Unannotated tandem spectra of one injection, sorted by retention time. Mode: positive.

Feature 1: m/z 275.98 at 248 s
```text
	234.95 | 100
	198.93 | 40
	216.94 | 39
	252.96 | 31
	235.95 | 26
	199.93 | 18
	257.97 | 16
	230.93 | 15
	232.42 | 14
	227.92 | 13
	253.97 | 12
	246.44 | 11
	134.95 | 11
	201.55 | 11
	232.93 | 11
	233.90 | 11
	200.93 | 11
	207.92 | 11
	217.94 | 11
	225.13 | 11
	238.41 | 10
	253.43 | 10
```

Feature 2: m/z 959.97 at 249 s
```text
	959.96 | 100
	906.73 | 24
	785.04 | 23
	895.09 | 23
	886.55 | 21
	643.71 | 19
	894.96 | 16
	776.91 | 15
	959.85 | 15
	891.61 | 15
	944.49 | 14
	960.05 | 11
	762.11 | 11
	927.96 | 10
	866.66 | 9
	930.59 | 9
	922.62 | 8
	927.59 | 8
	770.18 | 7
	899.10 | 7
	789.66 | 6
	722.11 | 5
```

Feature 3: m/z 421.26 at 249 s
```text
	421.26 | 100
	421.30 | 73
	376.20 | 61
	361.38 | 55
	410.37 | 46
	231.44 | 45
	296.87 | 44
	339.33 | 44
	398.86 | 44
	335.54 | 43
	382.20 | 43
	130.07 | 42
	267.35 | 42
	321.37 | 42
	401.19 | 41
	321.49 | 41
	225.04 | 40
	313.20 | 40
	330.37 | 40
	409.85 | 40
	116.90 | 39
	222.89 | 39
```

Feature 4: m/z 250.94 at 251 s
```text
	234.95 | 100
	198.93 | 70
	216.94 | 52
	200.94 | 42
	248.95 | 39
	235.95 | 30
	199.93 | 29
	233.45 | 26
	222.15 | 24
	206.43 | 23
	210.44 | 22
	226.00 | 22
	169.06 | 21
	221.52 | 21
	238.66 | 21
	220.93 | 20
	166.42 | 20
	173.93 | 20
	206.98 | 20
	230.89 | 20
	232.93 | 20
	228.65 | 19
```

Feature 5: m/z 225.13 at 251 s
```text
	207.99 | 100
	184.97 | 93
	166.96 | 48
	182.64 | 46
	199.45 | 38
	139.10 | 34
	214.47 | 33
	202.95 | 32
	155.95 | 31
	173.47 | 31
	134.10 | 30
	178.97 | 30
	186.97 | 30
	222.46 | 30
	167.96 | 29
	156.98 | 29
	184.95 | 29
	225.11 | 29
	225.08 | 28
	169.11 | 28
	156.95 | 26
	120.95 | 26
```

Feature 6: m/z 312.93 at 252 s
```text
	294.92 | 100
	276.91 | 66
	258.89 | 54
	312.93 | 50
	290.89 | 34
	264.62 | 33
	259.90 | 32
	302.90 | 31
	240.81 | 31
	215.73 | 30
	271.44 | 30
	123.12 | 28
	194.95 | 27
	289.44 | 27
	182.95 | 27
	289.16 | 27
	205.92 | 26
	300.92 | 26
	203.43 | 24
	246.89 | 24
	288.92 | 24
	306.94 | 24
```

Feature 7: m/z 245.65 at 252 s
```text
	230.93 | 100
	155.92 | 47
	234.95 | 46
	245.65 | 46
	194.92 | 46
	191.95 | 45
	200.64 | 45
	202.63 | 42
	218.62 | 41
	162.12 | 40
	192.95 | 40
	231.43 | 39
	201.65 | 38
	148.91 | 38
	203.14 | 38
	236.64 | 38
	198.14 | 37
	161.00 | 36
	167.94 | 36
	226.41 | 36
	222.94 | 35
	223.94 | 35
```

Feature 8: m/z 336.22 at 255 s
```text
	336.22 | 100
	312.93 | 55
	297.90 | 53
	317.94 | 50
	306.92 | 45
	324.89 | 41
	259.89 | 40
	300.94 | 40
	314.93 | 39
	251.98 | 38
	258.90 | 38
	282.89 | 36
	162.41 | 36
	316.02 | 36
	278.91 | 35
	152.95 | 34
	237.62 | 34
	299.90 | 33
	322.22 | 33
	289.88 | 32
	270.93 | 30
	249.17 | 30
```

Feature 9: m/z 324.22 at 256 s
```text
	324.22 | 100
	285.29 | 61
	303.94 | 44
	254.88 | 43
	271.42 | 40
	291.39 | 39
	315.91 | 39
	282.03 | 38
	269.40 | 37
	268.94 | 36
	300.92 | 35
	300.40 | 34
	301.89 | 33
	236.58 | 33
	277.93 | 33
	267.92 | 31
	314.20 | 31
	110.98 | 30
	286.30 | 30
	312.90 | 30
	214.92 | 29
	255.38 | 29
```

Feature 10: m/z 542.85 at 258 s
```text
	498.49 | 100
	359.88 | 94
	507.50 | 61
	500.50 | 59
	465.87 | 56
	498.64 | 56
	499.52 | 55
	330.88 | 53
	410.84 | 50
	124.29 | 49
	516.31 | 49
	487.84 | 48
	419.82 | 46
	469.81 | 46
	503.45 | 45
	442.48 | 44
	448.85 | 44
	504.46 | 44
	503.83 | 43
	429.81 | 42
	334.87 | 41
	368.76 | 41
```

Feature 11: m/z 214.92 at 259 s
```text
	191.94 | 100
	200.95 | 88
	182.94 | 63
	156.07 | 61
	193.94 | 59
	169.94 | 57
	155.05 | 56
	202.45 | 56
	164.93 | 49
	209.95 | 49
	215.09 | 45
	154.95 | 44
	156.96 | 43
	139.90 | 42
	125.99 | 41
	161.98 | 41
	182.89 | 39
	212.93 | 39
	213.15 | 38
	212.96 | 33
	134.44 | 32
	144.00 | 32
```

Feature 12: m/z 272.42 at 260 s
```text
	198.93 | 100
	234.95 | 94
	247.39 | 51
	252.97 | 51
	216.94 | 50
	257.97 | 47
	196.89 | 46
	238.91 | 46
	249.53 | 44
	206.91 | 43
	205.87 | 42
	193.91 | 39
	168.94 | 38
	232.93 | 38
	196.11 | 35
	237.61 | 35
	196.91 | 35
	183.62 | 34
	269.92 | 34
	206.94 | 33
	227.02 | 33
	250.54 | 33
```

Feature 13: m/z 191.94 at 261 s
```text
	164.93 | 100
	170.96 | 82
	107.32 | 80
	167.97 | 80
	178.95 | 80
	127.95 | 79
	136.94 | 79
	161.99 | 77
	177.98 | 77
	184.97 | 77
	102.44 | 76
	168.05 | 71
	131.96 | 68
	165.07 | 68
	167.46 | 68
	172.49 | 68
	190.13 | 68
	163.97 | 64
	147.47 | 62
	151.96 | 62
	116.93 | 55
	152.75 | 55
```

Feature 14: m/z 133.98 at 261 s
```text
	133.98 | 100
	124.97 | 42
	123.48 | 36
	115.97 | 34
	116.93 | 34
	112.53 | 33
	96.94 | 28
	97.96 | 28
	114.95 | 26
	134.16 | 6
```

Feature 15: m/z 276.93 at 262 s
```text
	234.95 | 100
	198.93 | 44
	216.94 | 40
	257.97 | 36
	235.95 | 29
	252.96 | 28
	180.95 | 17
	162.93 | 15
	259.97 | 15
	253.96 | 14
	149.97 | 12
	208.45 | 12
	200.94 | 12
	169.17 | 11
	265.06 | 11
	251.91 | 11
	174.43 | 11
	191.56 | 11
	223.79 | 11
	265.94 | 11
	269.08 | 10
	184.61 | 10
```

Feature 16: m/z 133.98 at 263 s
```text
	125.97 | 100
	113.97 | 94
	124.97 | 71
	118.97 | 65
	116.93 | 43
	120.51 | 25
```

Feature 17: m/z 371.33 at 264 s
```text
	371.33 | 100
	354.90 | 83
	336.88 | 78
	290.90 | 52
	301.85 | 52
	341.38 | 50
	312.88 | 49
	291.52 | 48
	357.87 | 46
	134.95 | 44
	115.09 | 43
	276.86 | 43
	287.92 | 43
	329.90 | 42
	320.89 | 41
	236.87 | 40
	303.88 | 40
	135.12 | 39
	254.88 | 39
	314.88 | 39
	341.20 | 39
	347.41 | 39
```

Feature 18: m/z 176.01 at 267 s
```text
	125.01 | 100
	138.96 | 65
	175.97 | 58
	157.96 | 50
	133.98 | 49
	156.96 | 47
	163.47 | 41
	126.30 | 38
	124.98 | 37
	166.96 | 37
	116.97 | 34
	164.05 | 34
	128.42 | 33
	161.98 | 33
	142.98 | 32
	165.00 | 32
	128.95 | 31
	152.95 | 31
	146.45 | 31
	106.99 | 30
	139.96 | 30
	142.76 | 27
```

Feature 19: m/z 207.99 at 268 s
```text
	184.97 | 100
	191.93 | 36
	138.96 | 34
	202.98 | 32
	132.90 | 32
	189.95 | 32
	193.96 | 32
	152.96 | 31
	180.95 | 31
	109.14 | 29
	174.95 | 28
	184.45 | 28
	122.97 | 28
	173.44 | 28
	177.60 | 28
	177.68 | 27
	190.01 | 25
	148.93 | 23
	136.98 | 22
	148.95 | 22
	156.98 | 22
	174.97 | 22
```

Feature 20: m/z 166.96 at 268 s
```text
	125.99 | 100
	143.99 | 66
	150.97 | 45
	134.49 | 44
	133.97 | 41
	164.97 | 40
	136.97 | 36
	134.99 | 35
	149.02 | 31
	145.00 | 30
	129.98 | 27
	163.71 | 25
	126.07 | 11
	126.15 | 8
```

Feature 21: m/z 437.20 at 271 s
```text
	378.87 | 100
	390.85 | 90
	332.87 | 73
	350.88 | 68
	364.29 | 65
	278.86 | 63
	415.14 | 62
	403.84 | 61
	437.19 | 60
	347.86 | 57
	311.81 | 56
	361.30 | 56
	356.35 | 55
	368.89 | 55
	359.18 | 52
	437.24 | 52
	203.18 | 51
	337.06 | 50
	223.47 | 49
	414.89 | 49
	279.20 | 48
	351.11 | 48
```

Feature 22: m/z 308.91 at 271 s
```text
	260.92 | 100
	240.93 | 75
	290.90 | 74
	289.91 | 62
	281.89 | 61
	299.91 | 59
	261.43 | 56
	272.89 | 55
	124.61 | 53
	237.09 | 53
	267.86 | 52
	292.91 | 52
	204.91 | 51
	227.47 | 51
	237.18 | 51
	274.93 | 51
	275.43 | 51
	291.90 | 51
	212.93 | 50
	241.92 | 50
	109.10 | 47
	205.90 | 47
```

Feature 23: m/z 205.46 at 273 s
```text
	184.97 | 100
	165.94 | 62
	183.58 | 59
	191.94 | 57
	169.45 | 56
	117.96 | 50
	192.96 | 48
	201.94 | 48
	151.97 | 47
	200.95 | 47
	97.99 | 46
	166.96 | 46
	182.93 | 46
	183.95 | 45
	124.97 | 44
	172.96 | 43
	167.92 | 42
	192.44 | 41
	174.98 | 40
	181.45 | 39
	181.97 | 39
	184.99 | 38
```

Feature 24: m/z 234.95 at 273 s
```text
	234.95 | 100
	216.94 | 67
	232.94 | 46
	212.96 | 35
	198.93 | 35
	201.94 | 29
	233.13 | 28
	191.30 | 28
	156.98 | 27
	156.92 | 26
	201.48 | 26
	212.04 | 26
	183.95 | 26
	204.96 | 26
	182.93 | 25
	202.45 | 25
	191.94 | 24
	141.06 | 24
	168.98 | 23
	205.61 | 23
	151.55 | 22
	194.95 | 22
```

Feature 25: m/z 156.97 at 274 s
```text
	142.98 | 100
	124.97 | 84
	107.00 | 77
	116.97 | 69
	133.98 | 64
	116.94 | 60
	108.97 | 52
	132.72 | 51
	128.84 | 50
	125.48 | 49
	134.94 | 49
	147.08 | 44
	125.00 | 43
	152.98 | 42
	119.80 | 40
	143.48 | 40
	154.91 | 36
	104.94 | 34
	116.99 | 34
	138.96 | 27
	118.86 | 22
	154.98 | 17
```

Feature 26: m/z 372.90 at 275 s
```text
	354.89 | 100
	372.90 | 51
	291.93 | 41
	323.95 | 38
	335.88 | 37
	301.35 | 36
	336.88 | 35
	269.92 | 34
	321.25 | 34
	292.10 | 32
	341.03 | 32
	316.93 | 31
	360.35 | 31
	327.88 | 31
	352.89 | 31
	329.88 | 30
	241.12 | 28
	346.86 | 28
	200.93 | 27
	310.87 | 27
	274.34 | 26
	371.30 | 26
```

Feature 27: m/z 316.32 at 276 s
```text
	316.32 | 100
	278.92 | 32
	309.91 | 31
	180.95 | 30
	267.92 | 29
	296.92 | 28
	291.58 | 26
	298.32 | 26
	190.98 | 26
	217.91 | 26
	232.92 | 26
	275.89 | 26
	281.09 | 25
	316.53 | 25
	212.93 | 25
	282.89 | 25
	288.89 | 24
	289.90 | 24
	117.06 | 24
	252.90 | 24
	260.91 | 24
	214.92 | 23
```

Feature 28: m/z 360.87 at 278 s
```text
	300.40 | 100
	291.89 | 92
	320.89 | 89
	234.87 | 70
	297.90 | 64
	361.23 | 63
	278.93 | 61
	331.88 | 61
	311.87 | 56
	343.89 | 56
	321.87 | 55
	343.82 | 54
	289.41 | 52
	315.42 | 50
	169.05 | 50
	309.57 | 50
	261.42 | 49
	328.37 | 49
	329.38 | 49
	330.89 | 49
	337.91 | 49
	301.90 | 48
```

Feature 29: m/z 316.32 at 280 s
```text
	316.32 | 100
	261.43 | 47
	309.85 | 44
	246.23 | 40
	158.93 | 39
	276.91 | 39
	292.41 | 38
	239.14 | 36
	280.90 | 36
	295.93 | 36
	277.91 | 36
	284.90 | 36
	209.90 | 35
	296.62 | 35
	314.05 | 35
	150.11 | 34
	272.88 | 34
	278.90 | 34
	310.91 | 34
	283.89 | 33
	295.90 | 32
	299.90 | 32
```

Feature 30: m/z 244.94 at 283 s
```text
	230.93 | 100
	239.94 | 71
	163.96 | 45
	209.65 | 43
	191.94 | 41
	244.93 | 39
	190.93 | 39
	240.44 | 39
	231.96 | 35
	239.84 | 35
	240.94 | 35
	181.92 | 34
	219.45 | 34
	194.90 | 32
	232.35 | 32
	219.95 | 31
	222.94 | 31
	159.91 | 31
	195.44 | 31
	223.43 | 31
	242.43 | 30
	202.95 | 29
```

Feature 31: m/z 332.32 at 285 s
```text
	332.32 | 100
	276.91 | 33
	312.93 | 25
	244.41 | 18
	304.57 | 16
	320.07 | 16
	269.92 | 16
	318.89 | 16
	193.14 | 15
	279.90 | 15
	280.40 | 15
	277.90 | 14
	297.91 | 14
	324.90 | 14
	307.40 | 14
	251.92 | 13
	273.85 | 13
	298.88 | 13
	299.90 | 13
	304.09 | 13
	274.90 | 13
	260.91 | 12
```

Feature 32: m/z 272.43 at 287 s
```text
	234.95 | 100
	216.94 | 76
	252.97 | 58
	250.94 | 42
	231.93 | 37
	248.45 | 36
	122.97 | 36
	193.09 | 35
	171.46 | 33
	185.90 | 33
	242.92 | 32
	216.90 | 30
	243.90 | 30
	178.92 | 29
	214.95 | 29
	261.58 | 29
	105.60 | 28
	261.41 | 28
	237.13 | 27
	270.13 | 27
	269.92 | 27
	272.26 | 27
```

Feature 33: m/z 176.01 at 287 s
```text
	106.99 | 100
	132.80 | 69
	117.00 | 68
	138.97 | 63
	128.61 | 62
	158.00 | 61
	163.97 | 61
	134.94 | 60
	162.97 | 60
	149.06 | 59
	147.34 | 56
	157.97 | 56
	101.87 | 52
	152.95 | 52
	156.97 | 52
	133.06 | 51
	135.11 | 51
	138.93 | 49
	176.14 | 49
	144.33 | 48
	153.96 | 48
	133.94 | 46
```

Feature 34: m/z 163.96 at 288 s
```text
	153.97 | 100
	98.96 | 65
	162.14 | 54
	150.51 | 45
	133.98 | 43
	124.98 | 42
	148.11 | 42
	163.97 | 41
	125.99 | 40
	114.95 | 39
	152.95 | 37
	110.01 | 35
	134.94 | 33
	156.17 | 31
	152.25 | 26
	134.00 | 17
	134.97 | 12
```

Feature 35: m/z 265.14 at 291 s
```text
	265.14 | 100
	228.93 | 63
	244.94 | 55
	231.43 | 43
	185.95 | 42
	156.04 | 41
	262.96 | 41
	256.43 | 38
	226.93 | 37
	231.11 | 37
	239.93 | 37
	216.97 | 37
	233.44 | 37
	242.65 | 37
	251.93 | 37
	224.00 | 36
	241.12 | 36
	224.43 | 34
	212.45 | 32
	233.92 | 32
	103.25 | 32
	230.89 | 32
```

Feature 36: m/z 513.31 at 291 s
```text
	513.30 | 100
	391.44 | 35
	406.07 | 35
	427.90 | 34
	460.91 | 34
	368.22 | 33
	343.92 | 32
	434.29 | 30
	469.11 | 30
	453.96 | 28
	410.37 | 27
	415.26 | 26
	428.87 | 26
	469.85 | 26
	425.19 | 26
	471.21 | 24
	456.77 | 24
	350.86 | 23
	455.59 | 23
	422.88 | 22
	429.83 | 22
	341.26 | 21
```

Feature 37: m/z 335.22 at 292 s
```text
	335.22 | 100
	276.91 | 27
	294.92 | 22
	312.94 | 16
	306.90 | 13
	312.76 | 8
	295.91 | 8
	298.41 | 8
	140.05 | 7
	264.94 | 7
	277.39 | 7
	225.69 | 7
	258.90 | 7
	296.92 | 7
	304.40 | 7
	122.75 | 7
	186.01 | 7
	310.24 | 7
	313.92 | 7
	174.06 | 6
	269.92 | 6
	273.12 | 6
```

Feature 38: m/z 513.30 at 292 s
```text
	513.30 | 100
	438.83 | 65
	417.83 | 61
	343.86 | 60
	322.87 | 59
	416.37 | 59
	455.81 | 58
	482.68 | 58
	446.99 | 55
	421.99 | 54
	474.81 | 54
	207.14 | 53
	371.17 | 52
	446.88 | 52
	451.79 | 52
	450.85 | 51
	465.86 | 51
	470.81 | 51
	224.91 | 48
	480.30 | 48
	271.93 | 47
	469.12 | 47
```

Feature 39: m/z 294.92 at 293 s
```text
	294.92 | 100
	232.93 | 85
	258.90 | 81
	242.90 | 77
	257.41 | 61
	264.92 | 61
	208.96 | 58
	269.92 | 58
	262.93 | 57
	273.42 | 57
	214.92 | 56
	276.89 | 54
	295.19 | 54
	268.96 | 53
	273.90 | 53
	281.44 | 53
	235.19 | 52
	260.91 | 52
	275.91 | 52
	276.92 | 52
	293.21 | 52
	158.93 | 51
```

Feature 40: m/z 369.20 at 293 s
```text
	369.20 | 100
	354.89 | 61
	351.18 | 56
	308.92 | 52
	196.08 | 49
	304.37 | 46
	340.90 | 45
	335.05 | 44
	271.12 | 43
	290.89 | 43
	325.08 | 43
	320.29 | 39
	324.60 | 39
	263.89 | 39
	318.88 | 39
	335.89 | 39
	345.85 | 39
	183.02 | 38
	312.36 | 38
	329.07 | 38
	328.89 | 37
	346.91 | 37
```

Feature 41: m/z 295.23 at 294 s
```text
	269.93 | 100
	243.41 | 61
	262.03 | 60
	294.92 | 59
	239.94 | 57
	267.92 | 57
	234.96 | 56
	273.13 | 55
	289.90 | 54
	243.91 | 53
	186.96 | 50
	250.94 | 50
	242.90 | 49
	215.89 | 48
	230.93 | 48
	260.91 | 48
	158.93 | 47
	277.22 | 45
	295.22 | 44
	134.94 | 43
	232.93 | 43
	238.89 | 43
```

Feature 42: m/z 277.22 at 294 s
```text
	234.95 | 100
	198.93 | 91
	180.95 | 48
	252.96 | 46
	216.94 | 41
	257.97 | 35
	134.94 | 31
	230.93 | 29
	236.09 | 23
	149.91 | 22
	125.33 | 22
	134.87 | 21
	236.95 | 21
	170.96 | 21
	198.95 | 20
	213.93 | 20
	260.86 | 20
	216.88 | 20
	213.42 | 20
	218.94 | 20
	228.77 | 20
	252.44 | 19
```

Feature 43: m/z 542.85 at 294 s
```text
	498.49 | 100
	428.85 | 98
	414.82 | 55
	446.87 | 55
	335.80 | 52
	462.81 | 52
	507.98 | 51
	491.70 | 50
	495.46 | 50
	389.99 | 48
	446.97 | 46
	369.88 | 45
	411.13 | 45
	507.52 | 43
	470.18 | 41
	481.32 | 41
	364.81 | 41
	484.88 | 41
	510.32 | 41
	498.97 | 40
	97.07 | 39
	442.46 | 39
```

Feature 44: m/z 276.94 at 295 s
```text
	234.95 | 100
	252.96 | 45
	216.94 | 32
	230.93 | 21
	198.96 | 17
	257.97 | 17
	224.08 | 14
	183.92 | 12
	262.05 | 12
	239.95 | 12
	277.00 | 12
	198.93 | 11
	248.07 | 11
	151.82 | 11
	180.94 | 11
	145.76 | 10
	237.94 | 10
	269.91 | 10
	172.86 | 10
	186.68 | 10
	272.42 | 10
	210.61 | 10
```

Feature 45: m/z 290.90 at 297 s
```text
	242.92 | 100
	231.43 | 83
	262.05 | 66
	276.92 | 66
	251.89 | 65
	261.91 | 65
	185.91 | 64
	233.90 | 62
	277.86 | 60
	277.95 | 60
	273.42 | 59
	276.58 | 59
	291.18 | 59
	214.10 | 58
	152.96 | 57
	271.92 | 57
	221.92 | 56
	256.45 | 55
	248.90 | 54
	214.92 | 53
	220.03 | 53
	275.98 | 53
```

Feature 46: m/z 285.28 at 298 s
```text
	269.92 | 100
	244.94 | 64
	260.92 | 61
	285.28 | 53
	260.95 | 51
	272.90 | 46
	262.57 | 43
	270.93 | 43
	245.93 | 42
	234.95 | 41
	262.91 | 41
	243.41 | 40
	265.14 | 39
	229.95 | 39
	263.93 | 39
	270.43 | 39
	225.39 | 36
	267.21 | 36
	281.92 | 36
	214.91 | 35
	261.92 | 35
	271.94 | 35
```

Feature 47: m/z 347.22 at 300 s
```text
	347.22 | 100
	299.90 | 18
	261.93 | 15
	325.41 | 14
	336.88 | 14
	263.11 | 13
	251.12 | 13
	330.54 | 13
	345.25 | 12
	307.90 | 11
	301.88 | 11
	294.92 | 11
	309.40 | 11
	327.40 | 11
	319.22 | 11
	251.90 | 10
	281.89 | 10
	289.56 | 10
	308.26 | 10
	261.40 | 9
	212.92 | 9
	258.90 | 9
```

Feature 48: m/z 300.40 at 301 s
```text
	230.93 | 100
	275.26 | 62
	193.94 | 38
	261.40 | 38
	212.92 | 38
	276.07 | 38
	245.02 | 37
	270.91 | 35
	274.43 | 34
	245.87 | 33
	261.93 | 32
	278.41 | 32
	193.59 | 31
	197.01 | 31
	271.90 | 31
	247.15 | 30
	257.25 | 29
	289.39 | 29
	248.94 | 29
	275.04 | 28
	285.92 | 28
	292.58 | 28
```

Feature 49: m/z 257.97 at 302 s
```text
	234.95 | 100
	216.94 | 40
	198.92 | 29
	257.96 | 25
	214.91 | 24
	226.42 | 22
	199.92 | 22
	217.76 | 21
	223.11 | 21
	236.96 | 21
	186.93 | 20
	225.95 | 20
	252.95 | 20
	254.97 | 20
	115.34 | 19
	235.45 | 17
	134.94 | 17
	256.31 | 17
	196.91 | 16
	225.13 | 16
	100.49 | 16
	195.91 | 16
```

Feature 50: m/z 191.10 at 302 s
```text
	189.48 | 100
	166.12 | 68
	182.60 | 67
	184.96 | 67
	107.00 | 65
	184.93 | 63
	171.98 | 58
	167.47 | 57
	174.97 | 57
	142.02 | 56
	157.48 | 55
	147.94 | 54
	168.58 | 54
	145.95 | 51
	154.43 | 49
	159.97 | 46
	121.97 | 45
	176.10 | 45
	167.04 | 44
	116.93 | 43
	140.97 | 43
	123.96 | 42
```

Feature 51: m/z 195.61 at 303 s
```text
	174.97 | 100
	156.96 | 70
	195.62 | 40
	134.95 | 35
	186.61 | 34
	177.61 | 27
	179.99 | 27
	138.97 | 25
	175.96 | 24
	106.01 | 23
	161.96 | 23
	121.04 | 22
	145.95 | 22
	158.01 | 22
	99.08 | 20
	136.97 | 20
	183.61 | 20
	120.95 | 19
	142.99 | 19
	116.94 | 18
	130.80 | 18
	195.98 | 18
```

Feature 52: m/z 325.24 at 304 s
```text
	307.23 | 100
	289.22 | 48
	261.22 | 31
	135.08 | 24
	177.13 | 23
	165.13 | 21
	290.90 | 21
	131.09 | 19
	290.22 | 18
	213.89 | 16
	304.89 | 16
	308.23 | 16
	252.41 | 15
	291.91 | 15
	181.16 | 15
	264.38 | 14
	147.94 | 14
	123.12 | 13
	294.92 | 13
	325.23 | 13
	255.58 | 12
	283.90 | 12
```

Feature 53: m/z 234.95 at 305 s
```text
	216.94 | 100
	234.95 | 73
	212.96 | 51
	177.91 | 48
	191.95 | 46
	211.94 | 45
	172.94 | 44
	223.48 | 41
	134.95 | 40
	202.44 | 40
	223.02 | 40
	178.91 | 39
	186.92 | 39
	221.77 | 38
	164.93 | 38
	171.50 | 38
	178.45 | 38
	217.94 | 37
	194.96 | 36
	212.92 | 36
	123.15 | 35
	200.95 | 35
```

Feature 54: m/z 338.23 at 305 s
```text
	290.89 | 100
	295.92 | 68
	338.23 | 63
	294.92 | 62
	278.90 | 59
	171.38 | 52
	243.93 | 51
	233.90 | 49
	273.43 | 48
	307.23 | 48
	314.94 | 46
	270.09 | 44
	291.39 | 43
	311.89 | 40
	251.41 | 40
	314.92 | 40
	246.89 | 39
	303.10 | 39
	267.92 | 38
	272.24 | 38
	296.92 | 38
	277.91 | 37
```

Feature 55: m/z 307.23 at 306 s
```text
	307.23 | 100
	289.21 | 74
	165.13 | 47
	243.64 | 47
	260.93 | 47
	180.14 | 46
	200.49 | 46
	251.91 | 46
	198.76 | 43
	243.04 | 43
	258.58 | 41
	264.92 | 41
	297.05 | 41
	261.22 | 40
	204.88 | 39
	174.89 | 37
	288.87 | 37
	234.05 | 35
	282.94 | 35
	295.39 | 34
	277.92 | 34
	263.90 | 33
```

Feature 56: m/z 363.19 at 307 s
```text
	347.22 | 100
	305.86 | 83
	363.19 | 71
	331.40 | 68
	330.39 | 63
	301.93 | 61
	351.42 | 60
	320.89 | 59
	330.87 | 57
	329.20 | 55
	324.04 | 53
	353.20 | 53
	339.12 | 52
	290.40 | 50
	322.89 | 50
	243.05 | 48
	338.88 | 48
	282.88 | 47
	300.88 | 47
	306.58 | 47
	327.30 | 47
	359.17 | 47
```

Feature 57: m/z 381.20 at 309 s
```text
	379.20 | 100
	369.88 | 66
	346.90 | 64
	270.42 | 61
	222.96 | 60
	341.88 | 59
	189.02 | 57
	358.91 | 55
	381.27 | 54
	281.34 | 53
	294.36 | 52
	343.86 | 51
	363.20 | 51
	367.37 | 49
	242.93 | 48
	270.87 | 48
	283.87 | 46
	322.92 | 46
	303.19 | 44
	347.40 | 44
	265.06 | 43
	284.86 | 43
```

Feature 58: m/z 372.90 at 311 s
```text
	354.89 | 100
	336.88 | 38
	278.87 | 36
	265.17 | 33
	323.56 | 32
	338.89 | 30
	295.62 | 29
	355.87 | 28
	143.00 | 27
	337.86 | 27
	328.38 | 25
	147.92 | 24
	300.88 | 24
	254.88 | 23
	308.83 | 23
	334.19 | 23
	364.24 | 23
	216.39 | 22
	222.95 | 22
	350.91 | 22
	234.02 | 21
	330.38 | 21
```

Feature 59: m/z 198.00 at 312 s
```text
	174.98 | 100
	198.00 | 58
	175.97 | 44
	138.96 | 26
	158.01 | 21
	156.97 | 21
	120.95 | 18
	99.84 | 17
	159.01 | 15
	112.81 | 15
	158.97 | 15
	127.95 | 14
	184.96 | 14
	193.95 | 13
	139.93 | 13
	178.90 | 13
	147.47 | 12
	144.13 | 12
	116.93 | 11
	137.09 | 11
	152.95 | 11
	114.66 | 11
```

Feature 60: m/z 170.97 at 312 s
```text
	130.01 | 100
	134.95 | 92
	152.96 | 76
	148.02 | 71
	170.97 | 68
	133.98 | 56
	145.97 | 55
	137.06 | 51
	147.00 | 50
	118.95 | 49
	110.01 | 45
	140.91 | 43
	141.98 | 41
	129.94 | 40
	116.99 | 39
	170.99 | 39
	140.95 | 39
	171.15 | 39
	117.93 | 38
	169.08 | 35
	115.98 | 34
	123.96 | 34
```

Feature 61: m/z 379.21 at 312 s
```text
	379.22 | 100
	330.40 | 54
	283.85 | 52
	297.84 | 52
	330.83 | 51
	331.21 | 46
	252.42 | 45
	308.91 | 44
	339.00 | 43
	352.38 | 39
	319.37 | 38
	272.90 | 37
	354.89 | 37
	189.13 | 36
	289.92 | 36
	281.85 | 34
	258.92 | 33
	295.19 | 33
	336.88 | 33
	125.44 | 32
	223.19 | 32
	309.04 | 32
```

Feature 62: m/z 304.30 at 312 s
```text
	212.24 | 100
	304.30 | 91
	262.93 | 73
	200.88 | 69
	263.90 | 67
	265.91 | 66
	233.91 | 63
	281.42 | 62
	145.28 | 60
	208.89 | 60
	232.89 | 59
	239.42 | 59
	282.91 | 59
	251.93 | 58
	280.55 | 58
	281.90 | 54
	259.61 | 53
	165.12 | 52
	272.92 | 52
	283.90 | 50
	274.94 | 49
	270.92 | 48
```

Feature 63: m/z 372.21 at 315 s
```text
	354.88 | 100
	356.88 | 28
	326.54 | 26
	281.92 | 26
	301.44 | 25
	341.53 | 25
	316.91 | 24
	307.41 | 24
	335.90 | 23
	280.38 | 22
	318.87 | 22
	213.97 | 22
	253.86 | 22
	308.91 | 22
	313.13 | 21
	282.92 | 20
	314.84 | 20
	188.98 | 19
	207.16 | 19
	322.88 | 19
	297.87 | 18
	311.40 | 18
```

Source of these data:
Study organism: Montastraea annularis
Acquired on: maXis
Method: maXis
Dataset: M annularis microbial community isolates
